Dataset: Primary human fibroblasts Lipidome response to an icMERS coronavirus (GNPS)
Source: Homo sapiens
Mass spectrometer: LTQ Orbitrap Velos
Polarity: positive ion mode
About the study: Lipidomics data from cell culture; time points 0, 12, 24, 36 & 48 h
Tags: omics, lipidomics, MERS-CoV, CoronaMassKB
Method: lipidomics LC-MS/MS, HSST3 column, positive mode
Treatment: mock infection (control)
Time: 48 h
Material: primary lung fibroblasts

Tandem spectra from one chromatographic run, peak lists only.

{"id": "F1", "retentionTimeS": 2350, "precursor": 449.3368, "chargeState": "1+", "peaks": [[123.1632, 5], [337.3892, 5], [371.2988, 7], [389.4276, 10], [391.3972, 13], [393.3611, 5], [405.3647, 4], [413.3853, 7], [419.4739, 56], [431.4287, 100], [432.4747, 9]]}

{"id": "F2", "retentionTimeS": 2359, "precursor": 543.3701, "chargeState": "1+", "peaks": [[339.3862, 7], [355.3045, 6], [371.3753, 6], [377.4369, 6], [411.3222, 11], [413.0483, 14], [426.6682, 14], [431.4895, 7], [455.3103, 14], [459.3011, 12], [469.3525, 6], [481.8888, 6], [483.4383, 24], [484.5128, 6], [485.4715, 25], [487.3538, 59], [496.4833, 13], [498.4951, 15], [499.4437, 7], [507.6563, 13], [508.5264, 16], [511.5360, 12], [514.8007, 6], [524.4913, 19], [525.4729, 100], [526.3341, 39], [527.3574, 7], [534.7856, 6]]}

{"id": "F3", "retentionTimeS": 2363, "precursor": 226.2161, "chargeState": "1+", "peaks": [[122.1301, 5], [138.1244, 4], [166.1390, 41], [167.1528, 100], [194.1896, 5], [208.1310, 37], [209.2035, 30]]}

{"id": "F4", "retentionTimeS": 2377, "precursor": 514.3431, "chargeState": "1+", "peaks": [[402.2757, 17], [458.3466, 100], [459.0727, 5], [497.4266, 4]]}

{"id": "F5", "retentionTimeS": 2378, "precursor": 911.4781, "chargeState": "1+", "peaks": [[124.9370, 26], [142.9475, 11], [171.1371, 5], [176.9916, 11], [198.9733, 12], [373.2101, 10], [509.2018, 100], [527.2119, 67], [583.2377, 10], [911.4761, 64]]}

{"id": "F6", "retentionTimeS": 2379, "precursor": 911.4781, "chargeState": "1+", "peaks": [[509.2838, 100], [510.2755, 25]]}

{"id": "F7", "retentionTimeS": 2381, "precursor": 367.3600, "peaks": [[97.1217, 4], [123.0410, 6], [137.1706, 5], [149.1350, 5], [151.0866, 5], [163.1441, 4], [165.0551, 4], [191.1795, 10], [255.2839, 4], [269.3131, 4], [271.2871, 18], [283.2926, 6], [309.3106, 7], [311.3358, 14], [321.3347, 8], [331.3570, 27], [349.3241, 100]]}

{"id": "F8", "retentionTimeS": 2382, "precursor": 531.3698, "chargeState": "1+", "peaks": [[209.1978, 7], [221.1718, 17], [251.1377, 4], [305.3025, 5], [404.3612, 6], [417.4199, 7], [419.3363, 9], [431.4948, 5], [455.3823, 9], [457.4454, 15], [459.5014, 9], [471.5037, 16], [472.4326, 5], [473.4050, 28], [474.3169, 5], [475.3495, 54], [476.1213, 6], [485.4893, 9], [486.3589, 20], [487.4240, 18], [488.4852, 11], [489.5279, 6], [495.4957, 13], [499.3563, 6], [512.7093, 30], [513.5178, 100], [514.4476, 16], [522.8589, 5]]}

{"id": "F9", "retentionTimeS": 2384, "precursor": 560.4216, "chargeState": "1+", "peaks": [[308.2190, 5], [403.2410, 7], [441.3790, 6], [442.3797, 15], [447.3470, 6], [458.4660, 8], [460.2172, 13], [471.4991, 6], [473.3868, 35], [475.3651, 9], [486.4146, 13], [499.5345, 6], [500.4820, 10], [501.4003, 13], [502.4073, 28], [503.4299, 13], [504.4256, 34], [515.4609, 9], [516.4576, 5], [517.3690, 10], [524.7910, 7], [525.5461, 10], [528.4442, 13], [541.5195, 42], [542.4826, 100], [543.3690, 53], [544.5084, 5], [552.0560, 5]]}

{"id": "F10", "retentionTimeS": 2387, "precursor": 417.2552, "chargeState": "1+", "peaks": [[249.0665, 14], [305.1292, 64], [361.1913, 100]]}

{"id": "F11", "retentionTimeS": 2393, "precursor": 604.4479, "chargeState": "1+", "peaks": [[132.1299, 100], [265.3058, 6], [319.3875, 6], [324.4007, 4], [429.3055, 8], [461.5040, 5], [469.4967, 7], [475.5691, 5], [486.8331, 5], [492.5251, 17], [517.4791, 6], [519.0903, 6], [528.5575, 7], [530.6290, 7], [541.4678, 5], [542.7990, 11], [544.5809, 17], [545.4029, 12], [546.6278, 24], [560.7516, 6], [568.7994, 8], [569.6391, 10], [572.6244, 14], [575.6399, 6], [585.7305, 21], [586.6237, 79], [587.5604, 53], [595.0304, 7]]}

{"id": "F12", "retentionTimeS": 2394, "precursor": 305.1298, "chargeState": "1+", "peaks": [[249.0692, 100]]}

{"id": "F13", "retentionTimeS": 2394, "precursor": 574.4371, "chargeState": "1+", "peaks": [[102.1274, 100], [199.1681, 10], [204.1010, 5], [227.1994, 11], [255.2307, 13], [283.2617, 10], [284.2651, 5], [515.3462, 7], [516.3486, 7]]}

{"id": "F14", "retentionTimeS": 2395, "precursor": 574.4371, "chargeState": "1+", "peaks": [[199.0723, 11], [227.2402, 8], [284.2549, 10], [473.3935, 24], [489.5438, 5], [500.4899, 6], [511.4003, 13], [514.4963, 11], [515.4572, 29], [516.4488, 100], [517.4067, 24], [518.4800, 20], [528.6476, 4], [529.5347, 9], [530.5862, 6], [538.7533, 5], [539.5515, 10], [542.6495, 6], [545.5521, 4], [555.6536, 23], [556.5220, 72], [557.4395, 28], [565.5234, 11]]}

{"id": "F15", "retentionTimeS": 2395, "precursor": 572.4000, "peaks": [[100.1119, 9], [402.2174, 17], [458.2797, 42], [514.3416, 100]]}

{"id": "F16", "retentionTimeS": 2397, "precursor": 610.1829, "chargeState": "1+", "peaks": [[149.0443, 20], [167.0549, 5], [221.0835, 27], [239.0939, 18], [266.9982, 4], [281.0503, 13], [285.0088, 33], [299.0608, 24], [344.9753, 5], [355.0686, 100], [400.9832, 12], [415.0352, 10], [418.9938, 9]]}

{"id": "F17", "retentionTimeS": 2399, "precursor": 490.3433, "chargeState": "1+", "peaks": [[106.8913, 29], [109.0431, 26], [109.0996, 23], [182.0905, 23], [214.8873, 20], [220.8974, 20], [225.2129, 21], [228.2309, 21], [248.9762, 23], [326.1035, 26], [336.3618, 100], [358.7422, 30], [361.1745, 52], [362.7297, 26], [424.7181, 21], [464.9636, 25]]}

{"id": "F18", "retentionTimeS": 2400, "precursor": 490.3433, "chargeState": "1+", "peaks": [[255.2551, 7], [323.4014, 4], [331.8072, 7], [359.8113, 9], [377.0295, 4], [402.1924, 4], [416.5083, 6], [420.3669, 6], [429.3557, 4], [430.3102, 24], [431.2920, 10], [432.4268, 14], [433.3163, 11], [434.4007, 4], [435.4096, 5], [444.4660, 5], [445.4529, 6], [448.4665, 6], [454.6892, 13], [455.4285, 6], [458.5515, 7], [471.6697, 6], [472.4950, 77], [473.4214, 100], [481.4939, 10]]}

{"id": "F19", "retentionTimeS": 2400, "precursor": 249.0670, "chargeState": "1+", "peaks": [[118.1132, 27], [132.1234, 100], [189.1541, 4], [191.1700, 4], [231.2631, 23]]}

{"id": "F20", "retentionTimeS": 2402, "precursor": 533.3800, "peaks": [[431.5260, 4], [459.4212, 10], [473.4870, 80], [474.4224, 100], [475.3865, 15], [477.4150, 5], [501.5806, 4], [514.6517, 8], [515.5541, 47], [516.4627, 10]]}

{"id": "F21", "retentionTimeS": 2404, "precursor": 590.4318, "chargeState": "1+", "peaks": [[530.6867, 8], [545.5413, 5], [572.4742, 37], [573.5049, 100]]}

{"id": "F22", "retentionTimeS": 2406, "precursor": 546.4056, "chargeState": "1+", "peaks": [[473.3117, 100], [474.5618, 6], [476.3635, 9], [486.4532, 5], [488.5453, 6], [489.3147, 6], [490.3672, 34], [511.4672, 9], [527.5114, 11], [528.5053, 30], [529.4124, 68]]}

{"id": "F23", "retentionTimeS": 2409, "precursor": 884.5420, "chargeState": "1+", "peaks": [[223.9448, 14], [227.1471, 34], [493.0376, 16], [544.3370, 12], [555.2463, 13], [573.3338, 14], [584.4835, 12], [586.7540, 20], [591.6993, 18], [618.3876, 14], [624.5948, 36], [698.4562, 12], [738.7891, 13], [754.7010, 16], [772.0192, 14], [793.5093, 15], [796.5151, 16], [797.6469, 100], [798.4385, 24], [799.5560, 56], [822.7739, 13], [824.6094, 15], [825.5387, 17], [826.7444, 24], [848.5634, 12], [852.7700, 12], [866.5140, 82], [867.5166, 21]]}

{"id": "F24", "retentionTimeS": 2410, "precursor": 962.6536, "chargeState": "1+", "peaks": [[255.1596, 15], [478.1830, 15], [558.6073, 16], [561.2386, 30], [617.6231, 17], [743.4103, 19], [780.5414, 17], [807.4315, 20], [816.7006, 20], [834.7451, 16], [838.3817, 23], [864.3580, 19], [870.3245, 22], [871.4398, 91], [877.6970, 20], [878.6936, 36], [902.7198, 15], [904.6453, 38], [909.7604, 23], [913.4865, 24], [914.5679, 22], [926.1237, 16], [928.0906, 37], [931.1553, 21], [933.8297, 21], [944.6132, 100], [945.7384, 90], [952.3906, 24]]}

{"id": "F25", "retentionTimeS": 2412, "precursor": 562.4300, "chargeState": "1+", "peaks": [[329.1368, 5], [362.2412, 5], [450.4757, 5], [467.0905, 18], [473.3938, 8], [474.5663, 9], [475.4059, 17], [476.4716, 8], [477.3944, 5], [486.5079, 5], [500.4996, 5], [501.4835, 7], [502.6828, 16], [503.4262, 6], [504.5257, 16], [517.7934, 9], [518.4709, 7], [519.4800, 11], [525.9528, 5], [526.6387, 6], [532.3990, 6], [543.5917, 21], [544.4875, 100], [545.4922, 28]]}

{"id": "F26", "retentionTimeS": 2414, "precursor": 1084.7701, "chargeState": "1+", "peaks": [[227.1666, 43], [255.2007, 100], [387.3236, 5], [1067.7697, 26]]}

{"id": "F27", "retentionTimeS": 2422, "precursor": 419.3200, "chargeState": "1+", "peaks": [[127.1006, 37], [149.0148, 10], [167.0610, 9], [275.1531, 53], [293.2476, 42], [361.4018, 5], [362.2857, 37], [363.2814, 100], [401.4402, 21]]}

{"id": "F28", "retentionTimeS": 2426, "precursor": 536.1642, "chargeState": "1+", "peaks": [[147.0652, 4], [149.0444, 62], [167.0549, 19], [221.0835, 11], [223.0627, 8], [225.0421, 10], [239.0940, 7], [281.0503, 61], [299.0609, 100], [326.9648, 8], [341.0165, 6], [344.9752, 35], [359.0273, 13], [415.0353, 13]]}

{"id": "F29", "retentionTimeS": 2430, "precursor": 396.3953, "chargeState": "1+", "peaks": [[109.0377, 5], [130.1239, 5], [267.2456, 4], [284.2856, 25], [323.3708, 7], [336.3729, 6], [337.3508, 9], [338.3531, 15], [340.2943, 6], [350.4067, 9], [354.1063, 5], [360.3514, 13], [361.3104, 5], [364.3943, 11], [366.4361, 4], [368.4391, 24], [378.3796, 100], [379.4421, 23], [396.3940, 70]]}

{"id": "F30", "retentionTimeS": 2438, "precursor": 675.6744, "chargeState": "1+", "peaks": [[184.0726, 100], [185.0758, 25], [186.0778, 10], [215.9040, 5], [321.3083, 5], [338.3396, 20], [361.1823, 7], [436.4539, 4], [545.0089, 4], [552.1385, 4], [576.3868, 4]]}

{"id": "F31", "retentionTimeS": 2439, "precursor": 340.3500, "peaks": [[213.2391, 4], [303.3340, 5], [304.3248, 31], [305.3396, 56], [322.3565, 58], [323.3513, 100]]}

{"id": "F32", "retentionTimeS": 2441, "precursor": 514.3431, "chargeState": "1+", "peaks": [[402.2805, 18], [458.3333, 100]]}

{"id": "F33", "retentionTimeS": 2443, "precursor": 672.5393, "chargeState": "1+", "peaks": [[475.4398, 45], [501.4701, 7], [560.4514, 100], [561.1119, 5], [612.5975, 24], [613.5059, 4]]}

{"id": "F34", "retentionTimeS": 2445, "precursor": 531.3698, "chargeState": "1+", "peaks": [[293.2850, 5], [307.3283, 5], [363.3066, 4], [371.1926, 4], [377.2537, 5], [403.3496, 8], [417.3462, 5], [418.4570, 14], [419.4604, 19], [431.4387, 6], [441.4487, 4], [443.4684, 8], [455.3137, 4], [457.3857, 5], [459.4444, 25], [467.5478, 8], [471.4553, 14], [473.5676, 8], [474.2901, 7], [475.3394, 53], [487.5181, 5], [489.5551, 5], [499.4752, 4], [512.5261, 24], [513.5468, 100], [514.7449, 5]]}

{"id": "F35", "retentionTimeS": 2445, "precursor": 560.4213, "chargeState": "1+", "peaks": [[138.1267, 8], [195.0022, 4], [397.3661, 9], [417.2562, 6], [447.3634, 6], [499.3138, 14], [517.3242, 100]]}

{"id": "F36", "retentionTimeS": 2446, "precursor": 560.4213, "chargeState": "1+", "peaks": [[265.2240, 5], [335.2638, 5], [349.3163, 5], [360.3280, 4], [363.3224, 8], [405.4673, 6], [421.5172, 6], [444.3688, 8], [447.4951, 13], [448.4725, 11], [473.4015, 25], [475.3671, 9], [476.3365, 7], [483.3593, 5], [497.6636, 6], [499.4975, 100], [500.4802, 17], [501.4684, 6], [502.6878, 12], [503.5566, 7], [504.4545, 9], [515.3643, 5], [517.4471, 73], [524.2313, 8], [525.3515, 12], [541.5726, 28], [542.5607, 67], [543.4817, 53]]}

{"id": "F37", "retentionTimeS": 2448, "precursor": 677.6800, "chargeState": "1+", "peaks": [[322.3856, 5], [338.4009, 54], [339.3982, 100], [340.4102, 56], [659.6388, 11], [660.5737, 4]]}

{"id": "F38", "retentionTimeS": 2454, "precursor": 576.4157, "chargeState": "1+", "peaks": [[95.0855, 90], [97.0651, 43], [97.1010, 59], [109.1016, 61], [123.1165, 71], [126.9848, 44], [133.0854, 100], [135.1163, 59], [137.0955, 48], [137.1459, 43], [140.1431, 80], [151.1470, 58], [220.9492, 44], [231.0777, 80], [295.1315, 46], [309.2797, 60], [340.9034, 46], [484.6757, 48], [558.4926, 65]]}

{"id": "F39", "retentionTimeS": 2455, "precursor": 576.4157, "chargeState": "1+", "peaks": [[309.1465, 10], [377.4150, 4], [415.3583, 5], [445.3500, 5], [446.2830, 4], [453.1278, 4], [454.1273, 4], [465.4921, 4], [499.4546, 6], [514.4546, 4], [515.6865, 11], [516.5491, 12], [517.4606, 7], [518.5913, 15], [519.8047, 6], [520.7972, 5], [521.5420, 7], [530.6049, 7], [532.5909, 5], [533.6356, 9], [540.5681, 11], [541.4539, 12], [544.5844, 5], [557.5446, 30], [558.6225, 100], [559.4864, 40]]}

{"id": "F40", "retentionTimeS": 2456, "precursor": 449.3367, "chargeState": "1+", "peaks": [[123.1162, 4], [349.3387, 5], [375.3438, 4], [389.4254, 9], [391.4160, 9], [392.6938, 7], [413.3900, 9], [419.4696, 16], [431.4282, 100]]}

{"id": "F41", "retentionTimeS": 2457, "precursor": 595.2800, "peaks": [[239.1898, 20], [322.0177, 18], [535.4919, 6], [576.6097, 6], [578.0583, 100]]}

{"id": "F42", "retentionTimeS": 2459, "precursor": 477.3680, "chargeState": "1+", "peaks": [[151.1514, 5], [401.4423, 6], [417.4308, 6], [419.3479, 4], [420.3333, 9], [421.4008, 27], [441.3327, 11], [445.4627, 11], [458.6666, 6], [459.4860, 100], [460.4342, 28]]}

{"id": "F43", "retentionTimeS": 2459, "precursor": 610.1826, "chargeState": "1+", "peaks": [[149.0444, 18], [167.0549, 5], [221.0836, 25], [239.0941, 16], [281.0505, 13], [285.0089, 26], [299.0609, 21], [344.9753, 5], [355.0688, 100], [400.9837, 11], [415.0354, 11], [418.9941, 7]]}

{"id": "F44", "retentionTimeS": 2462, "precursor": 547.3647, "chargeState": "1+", "peaks": [[237.2155, 8], [265.2506, 9], [311.3745, 5], [435.4198, 4], [459.4029, 8], [462.2891, 4], [471.4389, 5], [473.4152, 12], [487.4156, 16], [489.5317, 16], [490.4728, 7], [491.3638, 8], [501.5516, 6], [511.6069, 10], [528.5059, 18], [529.5269, 100], [530.5209, 33]]}

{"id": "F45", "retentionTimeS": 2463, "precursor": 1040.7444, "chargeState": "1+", "peaks": [[227.1880, 57], [255.2067, 100], [387.4114, 5], [1023.3564, 4], [1023.9681, 21]]}

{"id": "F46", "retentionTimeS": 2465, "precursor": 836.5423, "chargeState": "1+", "peaks": [[184.1587, 6], [208.0052, 7], [227.1780, 14], [283.3023, 15], [356.1089, 5], [357.1277, 8], [509.2593, 4], [629.7068, 5], [651.6331, 100], [748.5070, 21], [749.6989, 33], [777.5638, 31], [778.6245, 6], [801.6316, 4], [818.6975, 15], [819.7122, 7]]}

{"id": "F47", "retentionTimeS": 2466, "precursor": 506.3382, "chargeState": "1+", "peaks": [[394.4327, 4], [408.4003, 9], [432.3595, 5], [446.4653, 7], [448.5472, 7], [449.8208, 5], [470.5597, 9], [474.5029, 4], [488.4737, 100], [489.3683, 28]]}

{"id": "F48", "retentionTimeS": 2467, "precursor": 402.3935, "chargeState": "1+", "peaks": [[97.1310, 12], [111.0999, 4], [113.0865, 8], [115.0650, 100], [125.0976, 8], [139.1484, 4], [141.0891, 5], [155.1946, 8], [163.1718, 5], [191.1723, 9], [192.1142, 4], [325.2728, 4], [337.2458, 4], [346.3950, 5], [367.2477, 6], [384.4284, 38], [385.3351, 31]]}

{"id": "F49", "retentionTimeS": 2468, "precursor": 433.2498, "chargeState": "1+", "peaks": [[320.9658, 17], [322.9382, 12], [377.2516, 100], [415.3498, 18]]}

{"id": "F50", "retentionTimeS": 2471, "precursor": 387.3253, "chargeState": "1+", "peaks": [[173.0820, 7], [201.1215, 100], [201.8709, 5], [219.1408, 8], [369.3949, 11], [370.3784, 24]]}

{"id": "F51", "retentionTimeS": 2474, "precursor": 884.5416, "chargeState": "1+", "peaks": [[366.3818, 13], [479.4123, 11], [482.4114, 22], [499.2605, 13], [504.4289, 11], [624.5854, 17], [642.1927, 10], [698.7000, 11], [699.7783, 28], [764.6283, 15], [782.2275, 25], [783.8036, 12], [797.0260, 15], [797.7179, 74], [799.7185, 49], [807.7784, 10], [808.8293, 11], [822.2124, 11], [822.8434, 11], [824.7421, 20], [825.6281, 33], [848.5156, 15], [849.3199, 12], [851.6869, 17], [852.8331, 21], [857.8921, 9], [866.5697, 100], [867.6742, 25]]}
